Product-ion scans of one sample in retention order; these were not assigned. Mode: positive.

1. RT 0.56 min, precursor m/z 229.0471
212.014   100
211.209   45
157.059   18
187.972   13
197.114   11
214.834   11
169.108   11
201.107   9
183.229   9
159.084   7
213.756   7
185.076   7
218.093   7
109.134   6
102.970   6
212.907   6
199.961   6
187.177   5
184.196   4
159.932   4
221.222   4
173.189   3
141.076   3
136.970   3
155.140   3
186.121   3
192.188   3
143.097   2

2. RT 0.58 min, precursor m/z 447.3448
289.056   100
141.058   61
431.056   61
307.213   41
429.163   18
99.098   8
384.892   6
431.758   6
389.244   6
402.184   5
430.075   5
387.241   5
384.147   5
404.398   5
298.209   4
358.942   4
378.014   3
419.427   3
342.970   3
341.836   3
411.870   3
333.147   3
440.145   3
411.187   3
399.260   2
349.774   2
366.150   2
287.337   2

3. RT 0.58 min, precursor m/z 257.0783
257.078   100
187.037   27
98.975   5
223.048   4
229.922   4
169.026   4
228.087   3
195.042   3
197.058   2
154.003   2
225.063   2
233.899   1
255.062   1
213.052   1
239.917   1
214.953   1
197.033   1
215.888   1
215.068   1
213.077   1
198.065   1
234.883   1
185.020   1
209.033   1
116.986   1
171.042   1
102.091   1
185.045   1

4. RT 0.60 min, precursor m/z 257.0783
239.152   100
228.141   83
215.991   43
211.168   41
173.142   34
240.223   29
215.081   24
251.099   19
201.146   18
178.217   12
162.952   12
248.191   11
197.099   11
237.288   11
123.093   10
138.015   9
230.030   8
199.010   7
179.224   7
140.177   7
195.123   5
212.111   5
213.109   5
155.147   4
186.116   4
185.141   4
109.114   3
183.880   3

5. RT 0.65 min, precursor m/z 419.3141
275.068   100
127.043   49
293.194   39
149.066   22
401.160   16
359.213   7
402.112   7
360.981   7
71.101   6
356.082   6
337.301   5
338.053   4
397.091   4
388.835   4
376.076   4
377.746   4
155.178   3
319.187   3
261.034   3
275.957   3
377.115   3
410.735   3
383.089   3
373.191   2
289.100   2
390.308   2
166.989   2
379.076   2

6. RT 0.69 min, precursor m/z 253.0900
229.922   100
239.917   23
195.036   10
115.964   8
235.205   7
235.168   6
211.911   5
95.085   5
217.194   5
207.209   5
123.116   5
197.117   4
98.984   4
209.024   4
168.983   4
105.093   3
164.172   3
165.868   3
197.896   3
149.117   3
110.025   2

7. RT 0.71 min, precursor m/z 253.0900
235.173   100
217.228   32
195.065   24
211.110   18
207.256   15
193.098   15
209.117   13
197.114   8
139.173   5
211.987   5
97.134   4
236.295   3
175.099   3
133.010   3
189.165   3
161.107   3
208.217   3
194.185   3
109.091   3
180.057   3
71.060   2
128.961   2
135.119   2
177.080   2
179.199   2
155.138   1
98.129   1
169.107   1

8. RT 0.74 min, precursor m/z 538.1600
301.057   100
149.044   84
299.060   79
417.033   74
283.047   71
281.050   61
300.061   36
346.972   34
282.050   27
151.041   21
361.025   19
167.055   15
221.083   13
223.077   11
416.036   11
328.962   10
343.014   10
359.025   8
344.973   8
345.977   8
225.057   8
150.044   7
415.036   7
341.018   6
239.094   5
246.027   5
171.888   4
91.967   4

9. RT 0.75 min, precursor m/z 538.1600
521.166   100
505.140   42
283.011   14
281.060   12
282.079   7
520.096   7
504.033   3
475.071   2
433.384   1
522.120   1
417.146   1

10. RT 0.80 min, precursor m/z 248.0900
204.970   100
203.976   12
206.128   10
230.196   7
212.831   5
164.051   4
176.178   4
230.967   4
166.094   3
125.100   3
203.112   3
207.979   2
206.924   2
107.911   2
189.147   1
133.944   1
85.038   1
189.982   1

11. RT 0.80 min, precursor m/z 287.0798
177.067   100
287.080   42
205.047   10
97.005   4
227.079   3
259.970   2
227.029   2
111.020   2
99.080   1
135.020   1
160.975   1
124.999   1
149.119   1
98.984   1

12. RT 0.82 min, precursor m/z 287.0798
177.040   100
205.028   21
269.279   20
270.214   19
227.047   16
244.186   7
263.144   6
223.121   6
246.046   5
245.054   4
189.018   4
229.032   3
242.119   3
175.153   3
258.114   3
187.104   3
251.179   3
213.183   3
252.081   3
260.083   2
217.106   2
141.004   2
264.089   2
255.194   2
257.261   2
231.050   2
208.046   2
232.283   2

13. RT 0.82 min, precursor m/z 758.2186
299.060   100
281.050   81
149.044   75
359.028   70
341.016   58
415.035   58
221.083   44
355.068   40
225.042   37
344.976   28
167.054   22
239.094   20
285.007   18
429.086   17
223.062   8
116.016   8
387.307   7
750.037   7
177.199   6
448.414   6
326.018   6
642.637   6
417.086   6
186.828   5
138.021   5
138.024   5
101.903   5
98.902   5

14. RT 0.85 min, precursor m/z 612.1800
357.066   100
355.069   60
356.068   32
221.083   30
239.093   23
285.008   23
149.044   19
287.006   19
301.058   16
402.980   15
299.060   14
223.079   12
281.050   12
417.035   12
286.009   10
420.991   8
283.045   8
241.094   6
346.975   5
300.059   5
401.982   4
167.053   4
419.994   4
345.689   4
222.083   4
140.907   3
125.984   3
434.738   3

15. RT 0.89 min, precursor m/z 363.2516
247.075   100
345.034   37
99.025   33
265.069   23
148.918   16
346.366   6
327.270   4
303.184   4
322.080   4
321.319   3
345.731   3
205.100   3
325.302   3
305.215   3
354.227   2
257.157   2
113.016   2
322.998   2
247.847   2
273.248   2
320.203   2
233.897   2
307.273   2
219.199   1
258.236   1
123.118   1
218.029   1
319.399   1

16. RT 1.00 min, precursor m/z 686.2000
431.083   100
429.152   52
430.112   34
355.104   17
357.143   9
342.955   9
341.151   7
371.081   6
356.115   6
668.795   6
341.995   5
281.111   4
607.883   3
623.037   3
501.554   2
669.755   2
283.016   2
209.013   2
531.421   2
432.073   2
569.450   2
615.581   2
373.125   2
565.162   2
225.053   2
623.663   2
593.905   2
572.326   2

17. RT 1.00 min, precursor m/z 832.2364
355.068   100
221.084   45
299.061   39
281.050   38
149.044   25
359.026   23
239.093   23
285.009   20
225.042   17
341.015   17
415.039   17
344.973   12
714.338   8
330.258   7
224.243   7
233.963   7
726.780   7
161.848   7
166.116   7
314.782   6
210.167   6
403.399   6
517.166   6
137.074   6

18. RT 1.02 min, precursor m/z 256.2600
256.262   100
187.037   26
98.975   10
169.026   5
223.048   4
154.003   4
229.923   3
195.042   3
102.091   2
197.057   1
213.053   1
214.952   1
233.898   1
197.033   1
116.107   1
185.021   1
240.098   1
215.889   1
198.065   1
215.070   1
209.033   1
172.943   1
116.986   1
186.190   1

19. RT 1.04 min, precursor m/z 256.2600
238.121   100
239.162   35
215.065   29
216.065   15
198.834   14
196.095   11
211.130   8
197.096   8
237.193   7
141.084   7
228.235   6
74.088   4
88.096   4
226.214   4
251.086   3
228.938   2
200.155   2

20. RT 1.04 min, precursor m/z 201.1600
201.159   100
159.969   59
157.026   36
177.980   19
114.115   19
142.003   15
159.006   10
160.013   10
118.967   6
173.993   5
170.009   5
185.032   5
100.956   4
175.037   4
133.990   3
115.980   3
140.995   3
125.972   3
139.987   2
136.953   2
113.107   2
111.044   2
113.059   1
129.054   1
101.060   1
128.962   1
115.123   1
98.961   1

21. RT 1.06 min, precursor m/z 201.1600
159.906   100
114.052   25
183.059   18
113.125   5
155.068   3
141.144   2
116.052   2
157.065   2
184.042   2
164.814   2
129.131   2
87.996   1

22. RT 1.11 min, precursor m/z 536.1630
299.061   100
281.050   73
149.044   55
415.035   46
344.975   23
359.027   15
167.055   12
221.083   12
223.062   12
341.017   10
326.965   6
239.094   5
147.065   5
225.041   4
503.103   3
355.070   2
283.028   1
399.007   1
476.869   1

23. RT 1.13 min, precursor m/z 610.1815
355.068   100
285.008   28
221.083   23
299.060   18
281.050   14
149.044   14
239.093   11
400.983   10
415.034   8
418.993   5
344.974   5
266.996   4
167.055   3
225.042   2
373.080   2
489.053   1

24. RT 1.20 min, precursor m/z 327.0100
98.984   100
174.991   36
250.998   5
156.974   2
153.849   1
198.172   1
216.990   1
317.173   1
137.902   1
155.810   1

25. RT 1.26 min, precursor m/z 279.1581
204.999   100
261.079   30
149.023   17
167.006   13
237.812   7
234.967   7
219.106   5
221.051   4
151.111   3
191.186   3
57.043   3
257.270   3
193.121   2
207.206   2
223.257   2
203.155   2
129.170   2
243.189   2
207.955   1
259.256   1
195.175   1
139.055   1
205.794   1
187.215   1
235.969   1
261.879   1

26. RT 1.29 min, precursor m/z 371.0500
195.035   100
116.968   14
329.006   10
310.996   7
371.052   7
268.949   7
111.044   6
129.054   5
353.042   4
192.896   3
285.008   2
159.014   2
118.983   2
252.954   2
295.001   2
355.067   2
101.059   2
147.065   1

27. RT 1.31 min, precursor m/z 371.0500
259.139   100
241.061   35
128.967   31
355.053   29
146.985   27
329.001   24
353.264   12
195.030   7
259.797   5
329.798   4
295.130   4
111.090   3
354.328   3
326.295   3
325.237   2
311.057   2
312.108   2
313.320   2
335.261   1
268.125   1
237.056   1
241.795   1
322.993   1
160.929   1
287.142   1
349.175   1
295.898   1
232.037   1

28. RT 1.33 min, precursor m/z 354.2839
103.065   100
175.058   77
337.190   45
336.168   18
267.093   11
309.218   9
313.759   6
291.177   5
319.379   4
310.321   3
311.164   3
294.114   3
296.181   2
295.227   2
345.276   2
283.137   2
175.862   2
318.290   2
261.707   2
281.255   2
284.109   1
331.883   1
327.922   1
179.175   1
155.900   1
165.207   1
135.157   1
119.027   1

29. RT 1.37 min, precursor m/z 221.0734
203.191   100
180.015   40
161.164   25
176.049   24
177.080   14
179.141   12
175.063   12
99.995   11
109.072   11
184.953   9
193.026   8
204.817   7
158.077   7
137.064   6
153.079   6
95.064   5
159.155   4
136.176   4
147.134   3
178.199   2

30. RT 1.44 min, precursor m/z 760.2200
281.086   100
505.146   90
429.106   54
431.091   47
282.994   47
282.176   45
504.305   36
503.117   35
371.117   23
343.039   21
355.193   20
430.132   17
743.201   15
575.672   15
328.781   14
299.852   12
445.082   10
341.150   10
221.094   9
592.504   7
417.177   7
342.254   7
269.050   7
184.069   7
604.592   7
267.056   6
714.933   6
567.591   6

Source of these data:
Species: Mus musculus
Acquired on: LTQ Orbitrap Velos
Method: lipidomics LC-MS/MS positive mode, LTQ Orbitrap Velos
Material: lung
Time: 1 days
Dataset: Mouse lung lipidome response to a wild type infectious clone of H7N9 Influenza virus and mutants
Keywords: omics, lipidomics, H7N9
Repository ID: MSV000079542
